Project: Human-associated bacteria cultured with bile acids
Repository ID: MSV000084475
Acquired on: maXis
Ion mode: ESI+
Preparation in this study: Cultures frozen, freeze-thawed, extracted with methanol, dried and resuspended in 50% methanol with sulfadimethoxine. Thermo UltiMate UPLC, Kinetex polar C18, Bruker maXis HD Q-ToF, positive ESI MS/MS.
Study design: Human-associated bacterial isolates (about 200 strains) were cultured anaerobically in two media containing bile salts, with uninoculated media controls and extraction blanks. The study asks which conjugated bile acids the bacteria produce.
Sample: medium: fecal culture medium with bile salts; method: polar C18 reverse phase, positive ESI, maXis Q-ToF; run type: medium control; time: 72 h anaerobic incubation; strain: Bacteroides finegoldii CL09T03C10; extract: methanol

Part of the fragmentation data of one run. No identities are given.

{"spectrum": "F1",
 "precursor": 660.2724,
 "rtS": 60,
 "x": [246.1333, 200.1275, 247.1389, 97.0272, 133.0512, 264.1436, 115.0420, 375.1706, 378.1773, 228.1258, 218.1346, 339.1545, 379.1779, 360.1390, 247.0770, 229.0698, 643.2576, 108.0474, 510.2280, 527.4102, 85.0293, 248.1404],
 "height": [100, 15, 13, 11, 10, 10, 9, 9, 9, 6, 6, 5, 5, 5, 5, 5, 5, 4, 4, 4, 4, 4]}

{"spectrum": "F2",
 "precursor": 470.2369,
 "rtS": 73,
 "x": [152.0584, 86.0606, 197.1028, 315.1613, 299.1554, 281.1516, 244.1312, 86.0978, 97.0283, 214.1285, 136.0784, 147.0760, 171.0741, 427.2396, 136.0617, 84.0827, 382.0652, 151.0481, 304.1492, 455.2463, 226.1296, 169.0984],
 "height": [100, 93, 76, 73, 69, 60, 59, 53, 51, 51, 50, 50, 48, 48, 46, 44, 42, 41, 41, 41, 38, 37]}

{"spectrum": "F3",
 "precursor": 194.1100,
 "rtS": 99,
 "x": [135.0445, 107.0506, 148.0766, 100.0422, 130.9978, 96.0430, 98.0612, 108.0525, 170.0652, 84.9610, 141.1009, 165.0226, 134.8452, 149.0580, 129.0657, 132.0844, 180.9085, 136.0439],
 "height": [100, 27, 21, 13, 11, 11, 10, 10, 9, 9, 9, 9, 8, 8, 7, 7, 6, 4]}

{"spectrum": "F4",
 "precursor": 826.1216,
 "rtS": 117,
 "x": [622.0269, 188.0698, 623.0316, 205.0995, 152.0569, 146.0585, 144.0878, 159.0938, 255.1471, 597.0067, 624.0366, 211.1139, 540.0067, 401.0955, 413.9892, 813.2970, 298.1259, 690.0315, 776.3287, 601.9750, 133.0638, 190.0722],
 "height": [100, 34, 15, 10, 6, 5, 4, 4, 4, 4, 4, 4, 4, 4, 4, 4, 4, 4, 3, 3, 3, 3]}

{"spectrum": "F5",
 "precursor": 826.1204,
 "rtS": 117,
 "x": [622.0289, 188.0697, 205.0977, 623.0324, 118.0650, 189.0735, 206.0966, 471.0886, 152.0587, 405.4880, 540.3268, 600.5474, 444.1278, 501.1441, 473.5724, 130.0560, 427.3722, 635.1507, 563.2264, 726.9204, 146.0570, 433.1782],
 "height": [100, 37, 11, 6, 5, 4, 4, 4, 4, 3, 3, 3, 3, 3, 3, 3, 2, 2, 2, 2, 2, 2]}

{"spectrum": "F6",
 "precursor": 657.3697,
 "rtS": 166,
 "x": [657.3634, 263.1402, 86.0947, 84.0797, 267.1285, 183.1490, 187.1045, 217.1339, 156.0859, 240.1255, 455.2815, 229.1223, 129.1048, 214.1010, 541.3127, 302.1428, 315.0226, 101.0715, 198.1274, 282.1469, 621.3401, 586.2834],
 "height": [100, 14, 9, 9, 7, 6, 6, 6, 6, 6, 5, 5, 5, 5, 5, 5, 5, 5, 5, 5, 4, 4]}

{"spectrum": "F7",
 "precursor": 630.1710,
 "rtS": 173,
 "x": [303.0849, 331.1027, 476.1186, 325.0707, 401.0816, 129.0542, 477.1226, 304.0847, 483.1170, 120.0862, 628.3939, 155.0783, 501.0692, 483.2569, 155.0223, 301.1464, 592.3553, 367.9424, 153.0216, 430.2531, 360.0549, 487.1223],
 "height": [100, 51, 35, 24, 21, 19, 16, 16, 16, 15, 12, 11, 11, 11, 10, 10, 10, 10, 9, 9, 9, 9]}

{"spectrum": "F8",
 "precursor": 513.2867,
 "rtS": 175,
 "x": [245.1119, 120.0823, 217.1341, 455.2655, 171.1491, 227.1061, 86.0989, 121.0843, 472.2909, 343.1855, 246.1154, 183.1482, 199.1441, 200.1394, 494.2750, 314.1815, 354.8196, 210.0961, 209.0972, 381.2584, 232.0948, 305.1113],
 "height": [100, 46, 39, 36, 35, 31, 25, 25, 15, 13, 13, 12, 11, 11, 10, 9, 9, 9, 8, 8, 8, 8]}

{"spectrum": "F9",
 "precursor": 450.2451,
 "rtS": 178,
 "x": [450.2438, 201.1229, 338.8568, 334.1292, 84.0794, 340.9467, 174.1386, 211.1347, 197.1626, 222.1284, 379.3869, 263.0554, 198.9805, 231.1091, 367.9610, 153.0098, 237.0725, 112.0810, 128.1046, 168.1434, 110.0685, 120.0799],
 "height": [100, 15, 13, 12, 12, 10, 10, 10, 10, 10, 9, 9, 9, 9, 9, 8, 8, 8, 8, 8, 8, 8]}

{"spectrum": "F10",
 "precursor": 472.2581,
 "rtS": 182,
 "x": [472.2563, 86.0957, 446.2008, 231.1147, 244.1127, 298.9355, 349.9016, 352.3554, 357.3509, 385.7238, 469.7431, 159.0875, 453.2048, 158.0804, 338.0392, 428.1820, 300.1625, 457.2214, 196.1083, 226.1207, 352.9044, 136.0766],
 "height": [100, 18, 9, 8, 7, 7, 7, 7, 7, 7, 7, 7, 6, 6, 6, 6, 6, 6, 6, 6, 6, 5]}

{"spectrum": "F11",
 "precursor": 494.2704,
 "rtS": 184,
 "x": [494.2719, 120.0815, 492.2941, 306.1609, 166.0948, 360.3983, 472.9523, 292.9568, 226.9600, 113.0598, 275.1551, 491.7321, 253.9578, 317.9654, 329.1613, 405.9868, 400.4485, 469.2524, 296.1446, 124.1149, 197.0907, 368.1449],
 "height": [100, 26, 16, 12, 11, 11, 10, 10, 10, 9, 9, 9, 9, 9, 9, 9, 9, 9, 8, 8, 8, 8]}

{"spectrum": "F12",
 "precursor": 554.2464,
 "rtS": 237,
 "x": [554.2448, 231.1353, 536.2385, 387.9094, 97.0693, 452.6620, 537.2380, 511.3037, 382.2525, 480.5219, 547.2805, 126.0555, 199.0204, 415.1380, 466.8491, 105.0672, 274.1369, 378.8542, 543.3090, 129.0641, 224.9401, 322.1860],
 "height": [100, 20, 20, 10, 9, 9, 8, 8, 8, 7, 7, 7, 7, 7, 7, 6, 6, 6, 6, 6, 6, 6]}
